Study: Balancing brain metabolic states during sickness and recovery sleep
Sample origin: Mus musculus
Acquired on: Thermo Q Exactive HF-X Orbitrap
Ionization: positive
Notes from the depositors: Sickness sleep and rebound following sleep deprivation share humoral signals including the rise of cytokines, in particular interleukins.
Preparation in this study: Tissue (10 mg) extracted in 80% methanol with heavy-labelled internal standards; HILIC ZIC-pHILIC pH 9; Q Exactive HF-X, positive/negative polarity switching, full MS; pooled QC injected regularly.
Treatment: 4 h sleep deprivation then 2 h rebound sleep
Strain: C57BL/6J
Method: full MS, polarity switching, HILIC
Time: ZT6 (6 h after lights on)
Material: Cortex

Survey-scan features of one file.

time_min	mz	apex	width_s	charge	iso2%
18.38	212.0892	4.7e5	36	-	-
18.38	352.9225	3.0e5	25	-	-
18.38	251.0465	2.9e5	208	-	-
18.40	104.0705	4.4e6	7	-	-
18.40	114.0662	3.9e6	15	-	-
18.40	195.0877	4.5e5	174	-	-
18.40	214.0990	4.2e5	161	-	-
18.42	176.9739	1.3e6	6	-	-
18.42	98.9841	1.1e6	32	-	-
18.42	213.0947	3.7e5	159	-	-
18.44	130.0498	3.2e6	9	-	-
18.44	136.0215	1.3e6	426	-	-
18.44	176.9897	5.9e5	46	-	-
18.44	257.9774	4.0e5	157	-	-
18.46	124.0968	2.1e6	43	-	-
18.46	86.0600	1.3e6	60	-	-
18.51	122.0811	2.5e6	18	-	-
18.51	193.9926	2.7e5	21	-	-
18.53	176.0554	1.6e6	30	-	-
18.53	394.8909	7.8e5	152	-	-
18.53	728.8061	5.1e5	141	-	-
18.53	104.1069	2.6e5	27	-	-
18.55	130.0498	3.4e6	7	-	-
18.55	124.0968	2.1e6	7	-	-
18.57	176.9509	3.4e5	39	-	-
18.59	132.1019	2.3e6	25	-	-
18.59	98.9841	1.2e6	15	-	-
18.59	193.9930	2.8e5	20	-	-
18.61	176.0554	2.0e6	5	-	-
18.61	176.9739	1.4e6	7	-	-
18.61	194.0004	7.1e5	6	1	-
18.61	176.9764	5.7e5	6	-	-
18.61	411.9173	3.8e5	139	-	-
18.63	104.0705	4.3e6	20	-	-
18.63	550.8680	7.9e5	139	-	-
18.64	194.0031	2.6e5	32	-	-
18.66	135.1015	3.2e6	14	-	-
18.66	86.0600	1.4e6	417	-	-
18.66	536.8843	4.5e5	135	-	-
18.66	352.9226	3.3e5	39	-	-
18.68	136.0617	2.1e6	30	-	-
18.70	213.0983	4.3e6	168	-	-
18.70	130.0498	3.9e6	9	-	-
18.70	176.0554	2.8e6	8	-	-
18.70	214.0907	2.6e6	168	-	-
18.74	374.9045	4.2e5	144	-	-
18.78	235.9662	1.6e6	104	-	-
18.78	376.8927	1.3e6	93	-	-
18.78	259.9662	6.6e5	129	-	-
18.79	176.0554	2.6e6	16	-	-
18.79	124.0968	2.1e6	18	-	-
18.79	393.9194	4.8e5	74	-	-
18.81	127.0753	4.9e5	328	-	-
18.81	193.9930	2.6e5	16	-	-
18.81	88.0393	2.5e5	50	-	-
18.87	118.0862	5.7e6	25	-	-
18.87	239.1388	2.9e6	51	-	-
18.87	132.1019	2.1e6	8	-	-
18.87	136.0618	2.1e6	8	-	-
18.87	212.0894	4.5e5	43	-	-
18.87	193.9928	2.5e5	17	-	-
18.89	176.9667	5.9e5	34	-	-
18.91	552.8566	1.6e6	85	-	-
18.91	84.0444	6.2e5	60	-	-
18.91	728.8220	6.0e5	61	-	-
18.91	158.0448	5.4e5	42	-	-
18.91	352.9239	3.0e5	30	-	-
18.93	134.0447	7.8e5	52	-	-
18.93	726.8307	2.5e5	69	-	-
18.94	135.1015	3.1e6	39	-	-
18.94	136.0618	2.2e6	6	-	-
18.94	904.7838	2.8e5	15	-	-
19.00	130.0499	5.0e6	35	1	-
19.00	113.0596	3.1e5	157	-	-
19.02	176.0554	2.7e6	15	-	-
19.02	132.1019	2.0e6	6	-	-
19.02	574.8386	2.5e5	100	-	-
19.04	122.0811	2.2e6	6	-	-
19.04	129.0909	9.8e5	158	1	-
19.04	212.0902	4.3e5	12	-	-
19.06	124.0967	2.2e6	240	-	-
19.06	115.0753	1.1e6	221	-	-
19.08	574.8260	3.4e5	19	-	-
19.08	129.1273	2.8e5	309	-	-
19.08	398.8748	2.8e5	31	-	-
19.08	97.0648	2.7e5	177	-	-
19.08	198.0972	2.6e5	38	-	-
19.10	119.0396	4.6e5	31	-	-
19.10	253.9643	3.0e5	113	-	-
19.10	126.0549	2.6e5	90	-	-
19.11	104.0705	4.6e6	19	-	-
19.11	136.0618	2.3e6	108	-	-
19.11	123.0403	4.0e5	167	-	-
19.11	416.8728	2.9e5	20	-	-
19.13	148.0604	5.5e5	61	-	-
19.13	143.0396	5.0e5	52	-	-
19.17	236.9378	4.4e5	31	-	-
19.17	236.9088	2.8e5	19	-	-
19.17	374.8941	2.5e5	19	-	-
19.19	220.1330	3.3e5	13	-	-
19.21	122.0811	2.6e6	29	-	-
19.21	223.0635	1.3e6	10	-	-
19.21	220.9350	7.8e5	19	-	-
19.21	234.1851	7.5e5	13	1	-
19.21	280.1621	4.7e5	21	-	-
19.21	201.1484	3.7e5	14	-	-
19.21	229.1797	2.5e5	14	-	-
19.23	228.1957	1.1e6	13	1	-
19.23	161.0960	6.4e5	17	-	-
19.25	276.9302	6.1e5	19	-	-
19.25	254.9482	6.0e5	150	-	-
19.25	419.3150	4.4e5	15	-	-
19.27	327.2526	3.4e6	13	-	-
19.27	488.3940	3.2e6	13	1	5
19.27	275.1751	3.1e5	13	-	-
19.27	271.9747	2.8e5	26	-	-
19.29	383.2170	2.8e5	16	-	-
19.29	284.2944	2.7e5	70	-	-
19.30	282.2788	3.1e5	10	-	-
19.30	310.3100	3.1e5	11	-	-
19.30	256.2632	2.9e5	10	-	-
19.32	132.1019	3.0e6	37	-	-
19.32	233.1899	1.5e6	9	1	-
19.32	247.1803	1.5e6	10	1	-
19.32	328.2559	6.6e5	13	-	-
19.32	224.2007	6.6e5	13	1	-
19.32	228.2320	5.4e5	9	-	-
19.32	222.1851	2.7e5	13	-	-
19.34	544.4567	4.5e6	10	1	5
19.34	355.2838	4.2e6	13	1	-
19.34	647.4581	1.7e6	8	1	11
19.34	383.3150	1.4e6	10	1	-
19.34	663.4528	1.3e6	10	1	13
19.34	250.1799	6.5e5	10	-	-
19.34	249.1959	4.9e5	10	-	-
19.34	191.0855	4.8e5	13	-	-
19.34	200.2007	4.2e5	10	-	-
19.34	219.0473	4.0e5	10	-	-
19.34	680.4794	3.9e5	10	1	-
19.34	172.1695	3.5e5	11	-	-
19.34	186.1852	3.0e5	10	-	-
19.34	447.3463	2.8e5	13	1	-
19.34	521.3805	2.6e5	11	-	-
19.34	210.1852	2.4e5	13	-	-
19.36	572.4879	1.0e6	9	1	-
19.36	268.0141	3.6e5	8	-	-
19.36	236.0738	3.4e5	10	-	-
19.36	191.1430	3.0e5	8	-	-
19.38	250.9877	1.3e6	7	-	-
19.38	311.1638	2.6e5	10	-	-
19.40	144.9821	2.2e6	26	-	-
19.40	122.0964	6.0e5	13	-	-
19.42	146.9803	9.2e5	24	-	-
19.44	193.0972	2.5e5	6	-	-
19.46	114.0662	4.4e6	66	-	-
19.48	128.1070	5.6e6	13	-	-
19.48	104.0706	2.7e6	9	-	-
19.48	195.1128	4.6e5	10	-	-
19.50	124.0869	2.3e6	21	-	-
19.50	194.0846	2.1e6	7	-	-
19.53	128.1069	5.1e6	39	-	-
19.55	104.0705	2.6e6	90	-	-
19.61	194.0845	2.1e6	36	-	-
19.71	202.1800	4.7e5	55	-	-
19.78	135.1015	3.1e6	187	-	-
19.80	904.8243	2.6e5	44	-	-
19.90	876.8004	3.5e5	43	1	-
19.92	902.8159	1.1e6	40	1	-
19.94	124.0869	3.7e6	26	-	-
20.03	124.0869	3.9e6	6	-	-
20.30	124.0869	5.0e6	10	-	-
20.30	140.0818	2.9e5	5	-	-
20.38	85.0760	3.6e5	5	-	-
20.38	110.0712	3.2e5	5	-	-
20.53	76.0392	2.9e5	7	-	-
20.59	85.0759	1.7e6	5	-	-
20.63	114.0662	5.0e6	14	-	-
20.66	239.1388	3.8e6	62	-	-
20.70	85.0760	9.4e5	5	-	-
20.76	239.1387	3.9e6	6	-	-
20.78	85.0760	2.0e6	3	-	-
20.78	83.0603	1.8e6	11	-	-
20.78	76.0392	4.5e5	5	-	-
20.78	110.0712	3.8e5	6	-	-
20.80	98.0712	5.5e5	7	-	-
20.80	112.0869	3.4e5	6	-	-
20.87	114.0662	4.7e6	16	-	-
20.87	239.1388	4.2e6	10	-	-
21.07	217.1069	2.3e6	112	-	-
21.14	194.0845	1.4e6	9	-	-
21.14	103.0865	5.2e5	7	-	-
21.14	76.0393	2.7e5	9	-	-
21.20	85.0760	1.4e6	6	-	-
21.20	98.0712	8.6e5	8	-	-
21.20	110.0712	4.8e5	8	-	-
21.20	122.0712	3.6e5	8	-	-
21.20	97.0760	3.5e5	8	-	-
21.20	136.0869	2.4e5	11	-	-
21.28	114.0662	5.3e6	11	-	-
21.28	137.0822	4.3e5	5	-	-
21.28	179.0927	4.0e5	6	-	-
21.28	156.0767	2.4e5	6	-	-
21.37	239.1388	4.7e6	28	-	-
21.41	85.0760	1.6e6	3	-	-
21.47	194.0844	1.6e6	23	-	-
21.49	125.0709	3.7e6	118	-	-
21.49	98.0712	2.1e6	5	-	-
21.49	113.0708	6.2e5	20	-	-
21.49	126.0661	3.6e5	9	-	-
21.49	152.0818	3.5e5	8	-	-
21.49	138.0661	3.4e5	9	-	-
21.49	154.0974	2.6e5	8	-	-
21.49	156.0767	2.5e5	8	-	-
21.51	123.0664	5.2e5	8	-	-
21.51	179.0926	5.0e5	7	-	-
21.54	140.0818	9.5e5	9	-	-
21.54	137.0821	7.0e5	7	-	-
21.54	165.0770	4.4e5	9	-	-
21.54	136.0869	4.2e5	8	-	-
21.54	149.0822	3.4e5	13	-	-
21.54	163.0977	3.2e5	13	-	-
21.54	193.1083	2.5e5	9	-	-
21.54	175.0977	2.5e5	9	-	-
21.56	85.0759	3.3e6	5	-	-
21.56	101.0709	1.4e6	32	-	-
21.56	99.0552	9.5e5	5	-	-
21.56	112.0868	9.4e5	5	-	-
21.56	103.0865	9.0e5	8	-	-
21.56	110.0712	7.9e5	5	-	-
21.56	122.0712	6.7e5	9	-	-
21.56	97.0760	5.3e5	6	-	-
21.56	126.1025	5.0e5	6	-	-
21.56	84.0556	4.8e5	6	-	-
21.56	151.0979	4.7e5	6	-	-
21.56	76.0392	4.2e5	5	-	-
21.56	111.0916	3.3e5	8	-	-
21.56	128.1181	2.7e5	5	-	-
21.62	130.1590	9.4e5	140	-	-
21.70	194.0844	1.7e6	13	-	-
21.74	112.0868	7.2e5	5	-	-
21.74	110.0712	5.9e5	5	-	-
21.74	85.0759	4.9e5	5	-	-
21.74	122.0712	3.9e5	5	-	-
21.74	111.0916	3.4e5	8	-	-
21.81	239.1387	5.0e6	39	-	-
21.95	104.0705	2.7e6	21	-	-
21.98	73.0760	5.8e5	5	-	-
22.04	194.0844	1.8e6	20	-	-
22.16	104.0705	2.9e6	21	-	-
22.16	194.0845	2.0e6	6	-	-
22.18	239.1388	4.8e6	9	-	-
22.23	171.1127	3.5e6	41	-	-
22.23	98.0713	1.0e6	5	-	-
22.23	85.0760	7.4e5	5	-	-
22.23	110.0713	4.7e5	5	-	-
22.31	111.0804	2.5e5	60	-	-
22.46	194.0844	2.2e6	7	-	-
22.52	239.1388	4.9e6	22	-	-
22.52	125.0709	3.6e6	21	-	-
22.52	104.0705	3.0e6	18	-	-
22.52	132.1018	1.4e6	59	-	-
22.52	103.0865	2.6e5	13	-	-
22.58	98.0712	2.7e6	5	-	-
22.58	112.0869	1.6e6	5	-	-
22.58	110.0712	8.4e5	5	-	-
22.58	137.0822	8.3e5	5	-	-
22.58	140.0818	7.8e5	7	-	-
22.58	85.0760	7.6e5	8	-	-
22.58	122.0712	6.1e5	5	-	-
22.58	97.0760	5.6e5	5	-	-
22.58	123.0665	5.2e5	6	-	-
22.58	179.0927	5.0e5	5	-	-
22.58	136.0869	4.7e5	5	-	-
22.58	165.0771	4.3e5	5	-	-
22.58	126.0662	3.8e5	7	-	-
22.58	163.0978	3.5e5	6	-	-
22.58	152.0818	3.3e5	5	-	-
22.58	138.0662	3.3e5	7	-	-
22.58	154.0974	2.9e5	8	-	-
22.58	156.0767	2.9e5	8	-	-
22.58	176.0925	2.6e5	8	-	-
22.58	167.0927	2.5e5	5	-	-
22.58	170.0924	2.5e5	5	-	-
22.60	194.0845	2.2e6	10	-	-
22.71	239.1388	4.8e6	10	-	-
22.73	135.1015	2.5e6	30	-	-
22.73	85.0760	1.4e6	5	-	-
22.73	103.0866	3.0e5	7	-	-
22.77	104.0705	3.2e6	14	-	-
22.79	194.0845	2.3e6	11	-	-
22.81	171.1127	3.7e6	30	-	-
22.90	239.1388	5.0e6	17	-	-
22.90	171.1127	4.0e6	8	-	-
22.90	130.1590	1.7e6	70	-	-
22.92	114.0661	3.5e6	7	-	-
22.92	194.0844	2.4e6	9	-	-
22.94	124.0969	1.5e6	7	-	-
23.02	114.0662	3.8e6	31	-	-
23.06	98.0713	1.4e6	5	-	-
23.06	85.0760	8.0e5	5	-	-
23.06	112.0869	7.9e5	5	-	-
23.06	110.0713	6.6e5	5	-	-
23.06	122.0712	4.8e5	5	-	-
23.06	97.0760	3.5e5	5	-	-
23.06	111.0917	3.1e5	7	-	-
23.06	103.0866	3.0e5	6	-	-
23.09	88.0756	5.4e6	6	-	-
23.17	149.0233	5.3e6	56	-	-
23.17	98.0712	1.5e6	5	-	-
23.17	112.0869	9.6e5	5	-	-
23.17	140.0818	6.2e5	5	-	-
23.17	137.0822	5.4e5	5	-	-
23.17	179.0927	4.2e5	6	-	-
23.17	122.0712	4.1e5	5	-	-
23.17	165.0771	3.2e5	13	-	-
23.17	152.0818	2.4e5	5	-	-
23.19	212.0983	3.3e5	7	-	-
23.27	239.1387	4.8e6	20	-	-
23.27	171.1127	4.2e6	16	-	-
23.36	194.0845	2.9e6	28	-	-
23.38	217.1069	2.3e6	61	-	-
23.48	190.1072	1.1e6	109	-	-
23.50	104.0705	3.6e6	20	-	-
23.50	114.0661	3.5e6	9	-	-
23.51	194.0844	3.0e6	6	-	-
23.53	124.0968	1.3e6	7	-	-
23.61	194.0844	3.0e6	8	-	-
23.63	104.0705	3.6e6	15	-	-
23.73	88.0757	5.7e6	5	-	-
23.74	194.0845	3.1e6	5	-	-
23.74	98.0712	1.3e6	5	-	-
23.74	85.0760	9.7e5	5	-	-
23.74	112.0869	8.6e5	5	-	-
23.74	110.0712	6.8e5	5	-	-
23.74	122.0712	4.5e5	5	-	-
23.74	137.0821	4.1e5	6	-	-
23.74	123.0665	2.6e5	6	-	-
23.78	239.1387	4.8e6	18	-	-
23.80	171.1127	4.5e6	22	-	-
23.80	104.0705	4.2e6	8	-	-
23.80	135.1015	2.6e6	46	-	-
23.82	118.0861	2.3e6	44	-	-
23.86	171.1126	4.2e6	5	-	-
23.88	98.0712	1.8e6	5	-	-
23.88	112.0868	1.6e6	5	-	-
23.88	83.0603	1.6e6	71	-	-
23.88	85.0759	1.5e6	5	-	-
23.88	110.0712	9.9e5	5	-	-
23.88	126.1024	9.3e5	5	-	-
23.88	97.0759	9.1e5	5	-	-
23.88	122.0712	7.3e5	6	-	-
23.88	111.0916	7.1e5	10	-	-
23.88	137.0821	5.7e5	6	-	-
23.88	163.0977	4.7e5	5	-	-
23.88	136.0868	4.5e5	6	-	-
23.88	138.1025	3.5e5	11	-	-
23.88	109.0759	3.3e5	5	-	-
23.88	149.0821	3.0e5	10	-	-
23.88	167.0926	2.5e5	6	-	-
23.94	114.0661	3.3e6	24	-	-
23.94	212.0986	3.9e5	10	-	-
23.97	85.0759	1.4e6	5	-	-
23.97	110.0712	8.3e5	5	-	-
23.97	84.0556	4.8e5	6	-	-
23.99	171.1126	4.4e6	7	-	-
24.01	104.0705	4.3e6	19	-	-
24.09	111.0803	2.4e5	48	-	-
24.09	76.0392	2.4e5	10	-	-
24.13	85.0759	2.2e6	5	-	-
24.13	98.0712	1.8e6	6	-	-
24.13	112.0868	1.4e6	5	-	-
24.13	126.1024	1.1e6	9	-	-
24.13	110.0712	8.9e5	6	-	-
24.13	103.0865	7.0e5	7	-	-
24.13	140.0817	5.9e5	6	-	-
24.13	122.0712	5.9e5	6	-	-
24.13	97.0759	5.6e5	6	-	-
24.13	111.0916	5.1e5	7	-	-
24.13	136.0868	3.6e5	6	-	-
24.13	137.0821	3.6e5	6	-	-
24.13	128.1181	3.3e5	5	-	-
24.13	163.0977	2.9e5	9	-	-
24.13	138.1024	2.7e5	9	-	-
24.13	101.0345	2.6e5	8	-	-
24.15	118.0861	2.6e6	16	-	-
24.20	85.0759	1.2e6	5	-	-
24.22	194.0844	3.6e6	24	-	-
24.30	190.1072	1.5e6	44	-	-
24.34	114.0661	3.0e6	5	-	-
24.43	104.0705	4.7e6	17	-	-
24.45	85.0759	1.6e6	5	-	-
24.53	171.1126	4.9e6	58	-	-
24.57	83.0603	1.8e6	34	-	-
24.57	85.0759	1.3e6	5	-	-
24.57	103.0865	3.1e5	6	-	-
24.77	85.0760	8.2e5	6	-	-
24.77	126.1025	7.9e5	10	-	-
24.77	97.0760	7.1e5	6	-	-
24.77	111.0916	5.6e5	10	-	-
24.77	103.0865	4.5e5	5	-	-
